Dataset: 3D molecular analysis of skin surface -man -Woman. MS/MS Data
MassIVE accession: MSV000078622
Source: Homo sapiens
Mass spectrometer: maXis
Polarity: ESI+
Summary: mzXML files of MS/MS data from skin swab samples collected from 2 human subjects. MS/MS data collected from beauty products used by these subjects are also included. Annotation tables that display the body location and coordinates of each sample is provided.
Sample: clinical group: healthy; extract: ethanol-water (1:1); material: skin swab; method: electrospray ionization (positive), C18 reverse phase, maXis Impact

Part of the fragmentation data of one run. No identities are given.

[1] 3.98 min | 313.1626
125.093: 142
139.115: 145
149.059: 132
150.062: 123
156.080: 126
156.184: 110
173.063: 174
211.075: 161
213.170: 129
215.174: 139
221.026: 129
224.752: 52
241.917: 152
251.107: 103
251.131: 116
257.147: 142
257.205: 45
262.189: 190
265.081: 132
266.113: 158
267.953: 16
271.270: 126
272.215: 148
287.081: 65
295.197: 119
308.285: 39
311.143: 264
311.183: 165
313.162: 1000

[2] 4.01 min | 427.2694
105.072: 110
121.061: 80
137.057: 90
137.094: 82
151.083: 84
161.054: 94
167.070: 92
175.003: 96
183.099: 84
205.089: 90
253.145: 92
263.060: 76
288.087: 98
289.050: 82
297.984: 106
331.095: 122
333.202: 88
338.879: 167
351.145: 80
352.130: 106
352.204: 90
353.715: 82
371.012: 84
377.110: 106
378.107: 112
381.054: 78
385.109: 98
389.213: 98
391.226: 94
393.154: 102
393.268: 84
401.118: 84
401.373: 96
409.109: 88
425.189: 82
427.265: 1000

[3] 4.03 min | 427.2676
99.054: 72
106.070: 95
141.092: 80
147.076: 78
167.068: 114
175.109: 86
177.021: 78
205.063: 107
210.015: 107
237.115: 120
239.130: 88
253.760: 105
292.077: 112
294.046: 78
298.964: 107
304.165: 78
308.163: 86
321.061: 72
325.204: 116
327.228: 105
335.233: 84
349.201: 82
350.694: 154
352.205: 78
365.140: 76
366.187: 95
377.860: 99
378.309: 78
381.463: 82
384.192: 97
395.133: 109
411.236: 107
420.059: 97
425.242: 175
425.296: 189
427.267: 1000

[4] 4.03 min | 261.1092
98.060: 306
112.918: 336
126.985: 254
131.018: 463
134.015: 45
160.996: 418
166.973: 172
183.099: 425
210.179: 246
213.118: 351
222.975: 291
245.091: 60
245.191: 313
246.171: 366
259.092: 157
261.112: 1000

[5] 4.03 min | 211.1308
98.949: 232
101.035: 374
106.043: 84
150.081: 247
175.156: 279
177.050: 189
181.082: 168
182.055: 95
184.124: 211
194.160: 237
195.179: 316
211.130: 1000

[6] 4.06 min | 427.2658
103.053: 99
125.093: 125
134.070: 134
135.116: 111
136.080: 163
137.052: 128
145.053: 111
151.075: 128
167.096: 108
183.105: 137
193.094: 140
210.090: 137
222.099: 155
235.790: 169
281.213: 125
287.202: 120
306.091: 105
336.104: 131
345.107: 102
348.197: 108
365.197: 120
371.108: 131
371.243: 140
374.174: 163
383.775: 108
389.206: 125
390.278: 149
391.215: 120
395.220: 117
396.163: 131
407.159: 198
411.149: 152
416.160: 166
425.249: 280
425.300: 111
427.268: 1000

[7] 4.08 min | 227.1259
95.085: 107
109.102: 92
120.991: 90
125.099: 121
127.111: 114
142.941: 136
160.938: 99
174.099: 90
185.986: 92
191.184: 99
208.064: 77
208.095: 107
209.150: 94
209.977: 92
225.146: 116
225.239: 29
227.125: 1000

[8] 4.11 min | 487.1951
105.072: 378
121.065: 361
124.080: 479
145.009: 412
151.034: 336
160.096: 428
163.040: 412
163.107: 428
167.075: 412
180.076: 437
191.069: 496
191.105: 370
193.118: 437
199.125: 361
213.121: 496
219.128: 336
221.127: 386
225.084: 378
237.115: 428
248.076: 378
269.078: 344
281.097: 361
308.100: 395
311.182: 403
312.042: 454
325.145: 1000
326.149: 395
343.179: 403
386.133: 403
393.185: 361
400.030: 336
434.253: 336
449.274: 344
451.267: 353
461.706: 479
485.238: 588

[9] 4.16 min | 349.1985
122.070: 221
125.066: 273
127.001: 123
152.107: 234
167.160: 325
177.058: 221
207.095: 292
211.121: 253
212.979: 305
219.098: 331
222.099: 331
223.132: 357
233.105: 273
238.131: 234
244.123: 240
246.058: 390
249.218: 364
256.966: 266
257.246: 279
274.169: 312
287.148: 442
292.124: 253
304.151: 266
312.025: 201
319.117: 292
319.142: 123
329.171: 266
347.147: 195
347.191: 182
347.280: 130
349.195: 1000

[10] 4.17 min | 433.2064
95.085: 135
111.045: 145
113.058: 138
137.094: 167
138.859: 157
151.044: 182
157.086: 157
173.081: 160
187.093: 138
210.223: 126
211.098: 160
223.102: 138
227.129: 472
228.137: 126
237.814: 141
243.124: 151
245.137: 343
245.185: 186
254.099: 126
274.097: 141
318.115: 135
323.147: 154
333.177: 148
335.171: 145
335.211: 145
339.154: 145
366.248: 145
367.174: 129
376.067: 151
379.238: 126
383.202: 138
397.257: 129
401.212: 157
413.213: 371
414.225: 277
433.208: 1000

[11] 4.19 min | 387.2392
137.059: 325
147.044: 237
161.059: 379
162.064: 308
167.073: 231
198.129: 249
199.130: 302
246.142: 225
247.099: 225
253.107: 249
258.147: 343
261.130: 272
264.087: 266
270.167: 243
275.155: 278
290.090: 243
293.094: 337
293.169: 237
297.204: 302
306.119: 361
309.200: 373
327.156: 314
337.103: 373
349.654: 296
351.253: 385
352.222: 231
359.254: 260
362.210: 284
367.181: 320
369.079: 396
369.137: 349
370.234: 296
370.260: 266
370.361: 331
385.248: 728
387.238: 1000

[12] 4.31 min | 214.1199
118.994: 83
138.145: 107
142.977: 113
153.105: 166
155.101: 19
175.989: 102
193.127: 121
214.121: 1000

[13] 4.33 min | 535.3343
102.066: 777
143.106: 708
151.078: 777
205.885: 902
241.162: 639
243.151: 777
247.042: 667
249.139: 639
254.150: 777
257.802: 819
270.798: 736
280.143: 833
319.202: 667
328.182: 667
340.394: 931
343.164: 917
359.178: 861
367.166: 723
379.223: 792
380.965: 750
403.705: 639
409.125: 653
413.221: 681
419.220: 889
419.245: 667
420.299: 792
518.126: 973
519.427: 1000
521.475: 667
523.727: 723
528.315: 694
529.440: 750
532.114: 917
532.446: 902
532.972: 764
533.293: 973

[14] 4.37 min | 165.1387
103.017: 180
111.113: 1000
121.100: 480
132.052: 350
133.081: 420
137.059: 300
137.094: 380
138.023: 430
138.125: 530
145.089: 470
149.091: 370
151.002: 220

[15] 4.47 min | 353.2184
135.118: 105
147.114: 102
203.050: 117
208.029: 74
222.072: 117
229.895: 141
233.011: 98
256.863: 120
268.103: 108
278.214: 148
289.128: 114
307.171: 132
319.195: 138
323.090: 92
327.202: 138
327.699: 182
330.158: 145
333.268: 111
335.222: 154
337.199: 102
338.180: 120
339.259: 95
340.287: 95
340.794: 71
346.372: 89
351.085: 83
351.140: 138
351.153: 37
351.168: 148
351.211: 1000

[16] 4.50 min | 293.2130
117.065: 173
136.992: 159
142.119: 221
149.086: 226
151.112: 142
156.090: 150
160.131: 1000
171.009: 49
175.003: 146
189.145: 168
191.113: 119
243.123: 159
257.026: 159
268.227: 119
277.229: 173
278.238: 106
291.149: 128

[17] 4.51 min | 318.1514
93.984: 205
98.977: 331
105.072: 506
113.092: 247
128.985: 169
129.089: 175
134.054: 277
157.084: 301
165.019: 301
170.996: 259
191.036: 271
192.088: 229
199.080: 295
200.044: 367
206.165: 223
209.202: 343
219.010: 199
235.057: 199
237.192: 217
251.031: 181
260.163: 241
271.015: 229
281.107: 223
282.209: 223
296.149: 307
298.277: 217
299.187: 229
301.101: 265
301.194: 217
304.974: 211
316.248: 223
316.286: 193
318.150: 1000

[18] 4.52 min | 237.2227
112.993: 1000
119.011: 774
127.017: 516
177.084: 661
187.068: 839
197.102: 694
213.078: 725
218.992: 694
219.143: 694
220.213: 468
221.032: 661
231.104: 419
235.094: 629
235.127: 564
235.179: 548

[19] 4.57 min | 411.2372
111.084: 205
165.088: 211
181.114: 106
193.143: 211
199.111: 242
204.132: 199
209.156: 261
215.133: 298
240.165: 242
243.042: 273
283.152: 205
291.118: 255
293.169: 180
293.207: 155
299.191: 217
331.157: 199
335.189: 304
335.244: 137
346.332: 317
350.138: 180
367.113: 193
373.205: 186
375.249: 236
377.218: 211
388.719: 99
392.294: 211
393.300: 180
395.244: 397
398.753: 87
409.228: 646
409.255: 273
411.235: 1000

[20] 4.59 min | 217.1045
126.918: 300
126.943: 243
127.111: 250
153.090: 343
156.060: 336
158.160: 100
167.081: 343
170.018: 279
176.074: 336
177.005: 293
178.100: 421
193.094: 143
195.096: 307
198.011: 322
199.133: 243
208.762: 343
217.105: 1000

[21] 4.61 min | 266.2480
107.078: 97
166.207: 104
173.011: 85
194.165: 118
195.825: 42
205.118: 88
208.070: 127
218.121: 132
221.035: 74
221.089: 111
229.115: 134
236.232: 97
244.721: 90
246.217: 35
248.239: 88
249.096: 88
250.187: 97
264.124: 104
266.247: 1000

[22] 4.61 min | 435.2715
91.067: 81
102.068: 128
118.086: 99
122.101: 63
128.116: 85
197.905: 112
249.114: 58
251.167: 152
257.081: 74
261.130: 67
279.215: 130
302.287: 90
319.188: 76
329.883: 81
331.200: 54
332.360: 72
339.070: 65
350.213: 63
351.175: 83
380.204: 94
384.126: 94
389.225: 67
390.227: 105
391.014: 58
393.142: 110
393.197: 99
400.237: 87
400.265: 65
401.225: 78
416.156: 78
419.480: 112
421.189: 92
433.221: 83
433.257: 173
433.296: 52
435.268: 1000

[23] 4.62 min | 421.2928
107.083: 550
125.059: 507
130.081: 666
168.078: 609
181.044: 855
201.087: 710
215.058: 319
227.089: 507
235.909: 391
249.240: 319
254.966: 449
261.922: 464
263.131: 609
273.047: 536
293.129: 855
298.159: 666
337.149: 203
339.206: 580
359.141: 478
359.201: 232
360.224: 522
363.180: 550
374.101: 550
374.232: 841
385.258: 594
387.132: 478
388.182: 493
393.414: 493
397.142: 681
404.241: 652
413.153: 580
419.154: 362
419.196: 609
419.236: 1000
419.284: 464
419.361: 638

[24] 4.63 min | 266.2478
123.080: 496
136.074: 396
149.042: 432
155.077: 306
172.953: 396
176.994: 423
194.132: 441
205.083: 496
213.043: 378
217.062: 45
225.140: 387
229.145: 450
236.240: 387
239.115: 432
248.242: 496
249.218: 360
251.208: 360
259.242: 243
266.246: 1000

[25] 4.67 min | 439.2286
124.075: 220
156.939: 306
165.093: 139
179.084: 179
193.999: 231
195.034: 324
195.096: 237
199.057: 254
205.120: 237
229.121: 272
249.158: 249
251.135: 347
309.166: 150
311.178: 231
313.711: 139
333.155: 208
335.214: 191
338.140: 295
349.108: 208
351.152: 191
355.221: 306
362.195: 335
362.225: 254
376.974: 214
382.252: 145
391.211: 162
394.113: 179
403.245: 156
405.174: 162
408.703: 162
428.680: 318
433.196: 231
436.272: 237
437.219: 179
437.246: 260
439.234: 1000

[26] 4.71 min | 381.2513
126.061: 656
130.029: 984
148.040: 82
150.101: 1000
151.108: 754
165.090: 623
181.052: 820
209.153: 787
209.194: 771
209.266: 754
210.907: 688
211.069: 705
227.053: 656
239.075: 623
241.110: 623
248.123: 213
274.136: 246
281.214: 853
288.151: 721
324.247: 853
327.239: 377
327.280: 213
345.262: 590
361.256: 574
363.222: 557
363.309: 885
365.113: 377
365.228: 541
379.221: 475
379.244: 410
379.320: 197

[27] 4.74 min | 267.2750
95.080: 667
97.989: 455
98.074: 758
123.139: 545
126.056: 515
131.013: 742
139.070: 485
153.014: 788
177.001: 697
181.125: 394
182.125: 712
197.947: 667
199.170: 606
205.089: 560
207.066: 500
211.130: 560
211.205: 833
218.104: 712
221.118: 530
224.797: 409
227.188: 682
234.152: 1000
237.036: 969
239.151: 606
251.195: 606
261.819: 197

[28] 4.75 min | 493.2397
110.075: 135
113.092: 141
125.092: 170
143.018: 148
145.101: 138
155.039: 129
157.081: 132
177.066: 154
189.170: 157
227.173: 173
233.060: 154
236.993: 182
239.173: 154
255.173: 145
269.154: 173
277.103: 148
279.155: 135
289.176: 132
307.105: 157
315.239: 126
331.182: 135
344.146: 126
354.895: 123
371.124: 192
373.247: 157
401.173: 135
414.254: 154
422.100: 123
447.167: 170
451.195: 192
455.284: 135
456.296: 160
490.296: 135
491.227: 242
491.273: 251
493.241: 1000

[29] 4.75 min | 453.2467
98.993: 131
130.997: 121
162.079: 124
171.089: 157
180.079: 114
183.029: 114
183.107: 150
195.107: 199
197.057: 114
200.075: 111
204.013: 137
209.110: 121
211.133: 114
221.136: 114
233.081: 180
233.154: 134
293.159: 144
301.187: 150
302.242: 137
309.215: 121
323.946: 144
353.191: 124
355.218: 173
366.328: 134
369.225: 131
387.174: 121
405.354: 131
410.181: 144
415.320: 127
417.253: 154
431.206: 118
432.347: 137
435.232: 118
437.203: 141
451.248: 150
453.247: 1000

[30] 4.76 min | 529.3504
133.084: 376
146.090: 350
177.092: 453
178.844: 402
183.099: 350
191.041: 427
217.202: 410
222.149: 496
253.129: 376
261.104: 350
273.181: 342
278.185: 453
284.161: 436
304.162: 342
309.184: 427
323.187: 487
327.123: 350
327.188: 419
333.282: 393
335.040: 564
343.183: 461
345.018: 444
355.180: 367
363.271: 444
379.184: 333
406.120: 556
408.144: 504
409.133: 350
436.504: 564
437.194: 342
442.378: 419
444.377: 342
467.227: 376
469.225: 487
474.361: 419
529.351: 1000

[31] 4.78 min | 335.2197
124.941: 72
128.980: 84
167.068: 123
177.055: 156
179.212: 145
193.077: 81
196.142: 75
225.021: 128
230.092: 114
231.001: 95
235.167: 139
244.998: 125
245.073: 231
247.102: 114
249.005: 150
261.828: 106
263.015: 95
279.181: 78
291.105: 56
302.235: 106
312.155: 117
316.272: 64
317.175: 111
318.844: 22
333.134: 39
333.208: 131
333.284: 150
333.323: 86
335.219: 1000

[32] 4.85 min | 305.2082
95.047: 186
132.054: 116
134.051: 66
135.114: 171
138.145: 109
147.112: 128
149.008: 155
191.108: 171
192.152: 233
199.004: 78
203.175: 194
211.060: 124
226.103: 198
227.068: 143
244.982: 124
247.061: 109
262.208: 81
262.999: 178
264.010: 132
267.166: 120
284.900: 74
285.189: 167
288.195: 58
289.186: 116
292.948: 39
296.155: 205
303.113: 143
303.156: 97
303.180: 132
305.209: 1000

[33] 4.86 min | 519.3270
111.071: 357
123.111: 350
179.071: 315
187.172: 315
195.140: 350
197.010: 238
207.141: 322
212.062: 245
219.063: 287
221.112: 329
225.099: 266
228.128: 280
235.063: 245
251.088: 294
279.118: 294
280.268: 623
289.172: 238
316.284: 671
323.230: 252
333.214: 273
334.301: 238
356.122: 252
363.245: 294
377.191: 350
379.258: 441
389.241: 301
405.250: 266
409.226: 287
418.274: 329
450.870: 238
473.304: 329
485.272: 259
501.336: 476
517.294: 497
517.309: 510
519.325: 1000

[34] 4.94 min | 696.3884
124.077: 437
195.109: 398
217.147: 408
265.140: 466
275.179: 388
281.103: 388
305.166: 427
375.203: 437
381.190: 427
386.231: 456
392.172: 456
397.201: 427
417.302: 398
437.190: 398
445.225: 398
465.224: 437
469.251: 660
504.272: 398
513.273: 417
515.307: 388
521.321: 485
531.164: 515
549.199: 437
549.679: 408
580.375: 476
597.749: 767
602.689: 417
637.360: 398
642.329: 456
659.231: 495
685.388: 476
692.330: 573
693.381: 738
693.923: 398
694.419: 922
696.386: 1000

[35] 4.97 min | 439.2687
127.115: 247
135.121: 286
147.114: 312
148.062: 266
159.027: 221
166.099: 221
179.108: 351
201.163: 325
239.102: 396
244.882: 149
251.205: 214
261.120: 338
268.123: 338
283.089: 260
285.144: 273
294.213: 169
297.863: 156
302.176: 214
304.158: 305
322.940: 221
323.190: 247
336.294: 266
346.065: 266
347.166: 221
353.236: 221
357.156: 247
381.179: 266
382.217: 240
403.233: 143
405.246: 234
419.239: 143
421.279: 253
423.271: 201
437.195: 273
437.254: 617
439.274: 1000

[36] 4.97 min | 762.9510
171.131: 430
223.064: 581
227.125: 465
235.057: 535
257.921: 535
259.085: 547
264.168: 477
311.206: 488
366.210: 512
375.153: 430
391.215: 547
396.171: 454
427.141: 686
430.211: 488
465.151: 558
539.134: 477
557.626: 535
631.345: 512
641.170: 593
648.042: 442
657.673: 535
658.199: 454
659.159: 454
672.315: 465
743.243: 570
745.285: 558
746.437: 454
759.841: 523
759.928: 1000
760.378: 628
760.422: 756
761.386: 430

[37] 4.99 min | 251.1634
98.056: 750
117.956: 616
128.953: 866
193.121: 711
217.140: 981
232.167: 750
235.048: 904
235.167: 711
249.114: 769
249.212: 1000
251.160: 711

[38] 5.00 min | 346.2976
98.983: 409
106.055: 252
120.088: 299
124.111: 402
146.100: 378
172.103: 283
184.948: 283
192.044: 244
193.127: 291
203.067: 276
205.120: 276
227.202: 1000
228.202: 378
235.197: 323
239.234: 220
241.236: 354
243.995: 417
257.064: 323
263.253: 197
285.132: 386
305.141: 236
305.186: 339
313.218: 236
317.115: 220
318.147: 331
323.147: 315
327.217: 307
328.197: 394
329.229: 299
331.265: 268
344.105: 276
344.305: 283
346.301: 897

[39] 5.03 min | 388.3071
110.071: 306
117.067: 378
125.064: 432
134.114: 297
149.020: 324
173.076: 333
211.066: 369
215.052: 459
251.003: 324
253.010: 333
256.130: 297
260.966: 469
263.092: 414
277.123: 406
283.079: 414
294.961: 378
298.871: 522
299.146: 351
300.048: 297
307.112: 288
315.094: 297
315.123: 342
315.229: 369
327.006: 694
345.983: 297
348.992: 279
349.991: 496
356.081: 423
367.246: 378
369.221: 315
370.235: 306
371.262: 396
377.249: 387
378.210: 450
385.305: 261
388.306: 1000

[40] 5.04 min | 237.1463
95.081: 324
115.954: 250
118.040: 297
146.969: 338
147.027: 432
166.983: 311
217.167: 216
219.213: 250
221.026: 270
233.133: 243
234.966: 318
235.109: 250
235.173: 236
235.204: 406
237.147: 1000
